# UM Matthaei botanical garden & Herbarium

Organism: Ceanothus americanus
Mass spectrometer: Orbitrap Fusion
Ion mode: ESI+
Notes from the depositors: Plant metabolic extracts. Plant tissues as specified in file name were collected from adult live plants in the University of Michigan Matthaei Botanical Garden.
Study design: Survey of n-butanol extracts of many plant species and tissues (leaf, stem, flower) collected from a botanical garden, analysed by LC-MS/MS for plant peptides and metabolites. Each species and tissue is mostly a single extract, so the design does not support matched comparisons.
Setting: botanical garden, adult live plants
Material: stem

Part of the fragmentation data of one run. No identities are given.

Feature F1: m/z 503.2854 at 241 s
86.0968 14, 124.0393 3, 209.1279 3, 220.0963 7, 249.1228 32, 333.1794 5, 362.2066 23, 390.2014 100, 503.2865 10

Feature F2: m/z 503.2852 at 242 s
86.0969 14, 124.0395 3, 209.1276 3, 220.0964 6, 249.1228 35, 333.1800 4, 362.2066 23, 390.2014 100, 503.2861 10

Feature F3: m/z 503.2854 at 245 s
86.0968 16, 124.0389 3, 209.1284 3, 220.0963 7, 249.1228 33, 333.1808 4, 362.2064 22, 390.2014 100, 503.2855 10

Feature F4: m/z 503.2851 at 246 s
86.0968 14, 124.0393 3, 209.1279 2, 220.0959 5, 249.1228 33, 333.1807 4, 362.2065 24, 390.2014 100, 503.2847 9

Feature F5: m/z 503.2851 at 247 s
86.0968 15, 124.0392 3, 209.1283 3, 220.0963 4, 249.1229 31, 333.1801 4, 362.2070 21, 390.2014 100, 503.2843 9

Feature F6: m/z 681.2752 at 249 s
140.0705 6, 204.0652 8, 206.0809 5, 259.1076 3, 301.1176 51, 301.1521 2, 313.1178 8, 319.1282 100, 331.1270 2, 337.1391 18, 345.1454 6, 663.2664 2

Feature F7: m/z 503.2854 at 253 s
86.0968 17, 124.0392 3, 209.1281 3, 220.0964 7, 249.1228 35, 333.1801 5, 362.2066 25, 390.2014 100, 503.2853 10

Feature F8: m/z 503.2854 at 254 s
86.0968 14, 124.0392 3, 209.1280 3, 220.0963 6, 249.1228 32, 333.1799 4, 362.2065 23, 390.2013 100, 503.2852 10

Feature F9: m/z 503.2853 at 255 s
86.0968 14, 124.0394 3, 185.0420 3, 209.1278 3, 220.0965 6, 249.1229 32, 333.1810 4, 341.0264 6, 362.2065 24, 390.2013 100, 503.2845 11

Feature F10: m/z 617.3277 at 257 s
86.0968 11, 155.1174 3, 183.1130 4, 200.1390 30, 209.0805 2, 210.0837 3, 220.0958 6, 228.1342 6, 249.1228 34, 333.1790 4, 362.2065 24, 390.2014 100

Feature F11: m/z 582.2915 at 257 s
148.1118 100, 149.1154 45

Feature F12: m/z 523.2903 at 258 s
84.0812 100, 120.0808 3, 129.1021 12, 223.1436 6, 349.1899 5, 370.2122 2, 477.2851 5, 505.2802 6, 523.2906 13

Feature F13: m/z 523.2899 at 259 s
84.0812 100, 120.0808 3, 129.1021 11, 223.1436 12, 331.2008 3, 349.1903 4, 358.2120 2, 359.1946 4, 370.2122 5, 477.2836 5, 505.2809 7, 523.2896 12

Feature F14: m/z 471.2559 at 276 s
72.0813 5, 100.1123 100, 155.1177 4, 209.1644 3, 237.1590 3, 372.1904 18, 443.3007 3, 471.2534 61

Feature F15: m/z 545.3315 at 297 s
114.1278 69, 291.2060 6, 319.2020 3, 445.1928 3, 486.2205 4, 514.2133 59, 517.2574 5, 545.3304 100

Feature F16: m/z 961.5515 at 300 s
84.0812 82, 129.1020 8, 202.1223 3, 223.1437 14, 315.2043 2, 336.2267 8, 358.2119 4, 422.2038 2, 443.3010 11, 471.2955 100, 491.2658 5

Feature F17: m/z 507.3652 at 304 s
84.0811 100, 85.0844 33, 86.0876 3, 120.0808 4, 121.0841 2, 129.1021 10, 130.1059 4, 203.1255 2, 223.1436 5, 224.1469 6, 225.1495 3, 351.1966 2, 371.2145 2, 372.2176 3, 373.2729 6, 417.2990 6, 471.3456 6, 479.2911 12, 489.3557 3

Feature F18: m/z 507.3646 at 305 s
84.0812 100, 85.0845 35, 86.0877 3, 120.0808 4, 129.1022 10, 130.1059 4, 203.1255 2, 223.1436 5, 224.1472 6, 225.1493 3, 351.1966 3, 372.2182 3, 479.2913 12

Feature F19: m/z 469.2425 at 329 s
71.0497 30, 81.0340 18, 81.0704 45, 85.0288 29, 93.0703 25, 95.0860 39, 97.0287 22, 97.1014 18, 107.0856 28, 109.0288 19, 109.1013 55, 119.0856 36, 121.1012 42, 123.1166 33, 127.0391 33, 127.1118 67, 133.1011 28, 135.1165 40, 143.0849 17, 145.1010 31, 147.1160 38, 149.1320 19, 159.1165 56, 161.1321 22, 189.1634 33, 201.1641 36, 203.1793 43, 219.1740 31, 221.1897 18, 245.1894 27, 293.1890 20, 311.1992 39, 329.2106 28, 433.2231 20, 451.2318 42, 469.2401 100

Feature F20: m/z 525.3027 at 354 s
63.9462 2, 77.0489 3, 82.9121 3, 87.0985 3, 89.9425 2, 93.8582 3, 94.9624 2, 192.8663 3, 226.0758 3, 277.1763 3, 335.6830 5, 345.2398 6, 439.1956 3, 457.2073 3, 481.2401 18, 525.3029 100

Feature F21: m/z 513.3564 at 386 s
95.0859 7, 107.0859 6, 109.1016 5, 119.0857 5, 121.1012 10, 123.1171 3, 133.1012 2, 135.1170 5, 139.1116 3, 147.1167 3, 149.1320 3, 159.1179 2, 177.1630 2, 191.1801 2, 203.1787 3, 245.1544 2, 259.2064 2, 341.3051 3, 383.2562 7, 401.2692 5, 419.2786 25, 435.3229 3, 453.3355 48, 471.3459 100, 495.3474 10, 513.3614 56

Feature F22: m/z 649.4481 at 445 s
59.0499 3, 131.1066 5, 177.0880 87, 193.1194 35, 207.0985 50, 223.1298 100, 251.1243 2, 253.1402 61, 269.1713 9, 283.1503 5, 299.1826 8, 339.2137 2, 369.2246 4

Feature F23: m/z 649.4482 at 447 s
59.0498 4, 131.1065 5, 177.0880 88, 193.1193 36, 207.0986 52, 223.1298 100, 251.1239 2, 253.1402 63, 269.1714 9, 283.1506 4, 299.1818 9, 339.2125 2, 369.2236 6

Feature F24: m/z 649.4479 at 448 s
59.0498 3, 131.1066 5, 177.0880 91, 193.1193 33, 207.0985 51, 223.1297 100, 251.1246 2, 253.1401 58, 269.1712 8, 283.1507 4, 297.1666 2, 299.1819 9, 369.2235 5

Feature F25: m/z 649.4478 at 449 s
59.0498 3, 131.1065 5, 177.0880 95, 193.1193 36, 207.0985 52, 223.1297 100, 251.1243 2, 253.1401 60, 269.1711 7, 283.1505 3, 297.1656 2, 299.1820 7, 369.2244 5

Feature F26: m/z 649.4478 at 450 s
59.0498 3, 131.1064 5, 177.0880 97, 193.1193 33, 207.0985 55, 223.1297 100, 251.1245 3, 253.1401 55, 269.1712 8, 283.1503 4, 299.1820 7, 369.2234 5

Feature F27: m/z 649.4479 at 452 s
59.0497 4, 131.1064 5, 177.0880 100, 193.1193 36, 207.0985 55, 223.1297 98, 251.1243 3, 253.1400 57, 269.1710 8, 283.1515 3, 299.1826 7, 339.2133 3, 369.2244 6

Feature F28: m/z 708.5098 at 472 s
377.3200 3, 439.2027 12, 495.2651 92, 551.3275 100, 607.3904 91, 663.4523 63

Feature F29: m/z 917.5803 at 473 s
465.2271 3, 477.2672 2, 479.2438 2, 480.2527 6, 503.2440 20, 517.2225 7, 520.2458 3, 521.2551 14, 535.2297 5, 547.2335 9, 551.2669 43, 552.2783 27, 561.2080 6, 565.2435 32, 579.2613 67, 580.2694 9, 595.2513 5, 605.2313 2, 606.2471 15, 607.2544 40, 611.2507 3, 620.2242 3, 621.2327 18, 638.2490 5, 639.2787 100, 799.5521 11, 830.5733 4, 858.5613 6, 885.5508 38, 899.5311 7, 917.5734 49

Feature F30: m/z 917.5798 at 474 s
69.0704 2, 465.2269 3, 479.2422 3, 480.2512 5, 503.2435 23, 517.2209 8, 520.2469 4, 521.2539 13, 535.2294 4, 547.2319 10, 551.2675 44, 552.2782 30, 561.2093 5, 565.2439 33, 579.2614 69, 580.2683 11, 595.2541 6, 605.2375 3, 606.2463 17, 607.2543 43, 611.2506 4, 620.2267 2, 621.2325 17, 638.2626 4, 639.2797 100, 799.5508 10, 830.5659 4, 858.5630 5, 885.5507 40, 899.5323 6, 917.5713 51

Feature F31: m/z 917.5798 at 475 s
69.0704 2, 465.2291 4, 480.2552 5, 503.2428 24, 517.2206 6, 520.2480 5, 521.2548 12, 535.2391 4, 547.2318 10, 551.2676 47, 552.2781 30, 561.2065 6, 565.2434 34, 579.2611 65, 580.2708 9, 595.2500 5, 606.2462 15, 607.2537 45, 611.2480 3, 620.2247 3, 621.2319 16, 638.2692 5, 639.2798 100, 799.5469 10, 830.5628 4, 858.5676 5, 885.5510 36, 899.5267 6, 917.5723 49

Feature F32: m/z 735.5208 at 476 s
59.0498 4, 131.1065 6, 177.0880 75, 184.0731 9, 193.1193 71, 207.0986 21, 209.1503 4, 223.1297 100, 239.1608 6, 253.1401 26, 267.1554 3, 269.1714 16, 309.2027 2, 339.2128 3

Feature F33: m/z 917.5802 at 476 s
83.0861 2, 465.2260 3, 477.2636 2, 480.2509 4, 503.2435 23, 517.2213 8, 520.2460 4, 521.2532 15, 535.2260 5, 547.2328 9, 551.2677 45, 552.2777 33, 561.2108 5, 565.2437 31, 579.2609 68, 580.2688 12, 589.2124 4, 595.2521 5, 606.2455 16, 607.2548 41, 611.2485 3, 620.2231 2, 621.2326 16, 638.2662 5, 639.2798 100, 799.5519 11, 830.5638 4, 858.5706 5, 885.5503 39, 899.5244 6, 917.5728 52

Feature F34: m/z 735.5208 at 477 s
59.0498 4, 131.1066 6, 177.0880 76, 184.0733 9, 193.1194 73, 207.0986 22, 209.1504 3, 223.1298 100, 239.1610 6, 253.1402 24, 267.1560 3, 269.1714 14, 309.2036 3, 339.2126 3, 369.2236 2

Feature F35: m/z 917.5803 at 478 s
465.2288 5, 477.2627 2, 480.2516 5, 503.2432 23, 517.2209 6, 520.2444 4, 521.2549 15, 535.2282 4, 545.2180 3, 547.2327 10, 551.2670 45, 552.2779 34, 561.2109 6, 565.2438 37, 579.2611 75, 580.2694 11, 595.2548 5, 606.2466 17, 607.2543 46, 611.2510 3, 620.2208 3, 621.2313 15, 638.2673 4, 639.2804 100, 799.5506 11, 830.5662 4, 858.5640 6, 885.5517 40, 899.5325 6, 917.5730 51

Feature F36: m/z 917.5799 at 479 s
69.0704 2, 465.2262 3, 477.2652 3, 480.2522 4, 503.2437 21, 517.2198 6, 520.2435 4, 521.2540 12, 535.2394 4, 547.2327 10, 551.2661 42, 552.2771 30, 561.2133 4, 565.2438 29, 579.2609 67, 580.2684 9, 595.2501 4, 606.2467 15, 607.2544 40, 611.2476 4, 621.2322 14, 638.2684 4, 639.2798 100, 799.5471 10, 830.5676 5, 843.5402 2, 858.5657 4, 885.5500 34, 899.5319 6, 917.5732 51

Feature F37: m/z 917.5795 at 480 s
465.2262 2, 477.2652 3, 479.2437 2, 480.2508 4, 503.2436 23, 517.2226 6, 520.2471 4, 521.2536 14, 535.2373 4, 545.2177 3, 547.2341 10, 551.2665 47, 552.2778 33, 561.2134 4, 565.2438 34, 579.2610 68, 580.2687 11, 595.2532 5, 605.2451 2, 606.2466 18, 607.2545 49, 611.2502 3, 620.2260 3, 621.2313 17, 638.2740 4, 639.2803 100, 799.5519 11, 830.5701 5, 858.5626 6, 885.5506 39, 899.5385 6, 917.5729 53

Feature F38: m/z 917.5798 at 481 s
465.2294 4, 477.2618 3, 480.2527 5, 503.2445 24, 517.2231 5, 518.2225 2, 520.2449 4, 521.2540 15, 534.2275 2, 535.2313 3, 545.2171 2, 547.2336 9, 551.2667 47, 552.2778 34, 561.2108 4, 565.2439 37, 579.2609 72, 580.2695 11, 595.2568 6, 606.2457 18, 607.2542 50, 611.2546 4, 621.2319 16, 638.2727 5, 639.2803 100, 799.5515 10, 830.5707 5, 843.5372 3, 858.5646 6, 885.5506 38, 899.5296 7, 917.5726 57

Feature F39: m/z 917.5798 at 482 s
465.2252 3, 477.2665 2, 480.2514 4, 503.2438 23, 517.2216 5, 520.2483 5, 521.2538 14, 535.2317 3, 545.2192 3, 547.2328 9, 551.2669 47, 552.2769 34, 561.2070 4, 565.2437 37, 579.2611 72, 580.2670 10, 589.2042 2, 595.2516 5, 605.2375 3, 606.2464 17, 607.2543 46, 611.2537 3, 621.2322 14, 638.2742 6, 639.2803 100, 799.5491 12, 830.5678 4, 843.5391 3, 858.5605 6, 885.5496 41, 899.5291 7, 917.5728 50

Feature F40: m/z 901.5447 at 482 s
529.2220 4, 545.2173 8, 547.2324 10, 562.2158 2, 563.2276 46, 573.2136 5, 579.2615 3, 589.2430 5, 591.2198 9, 595.2538 2, 605.2381 28, 607.2532 10, 622.2401 20, 623.2484 100, 841.5214 3, 873.5486 5, 883.5294 5, 901.5424 68
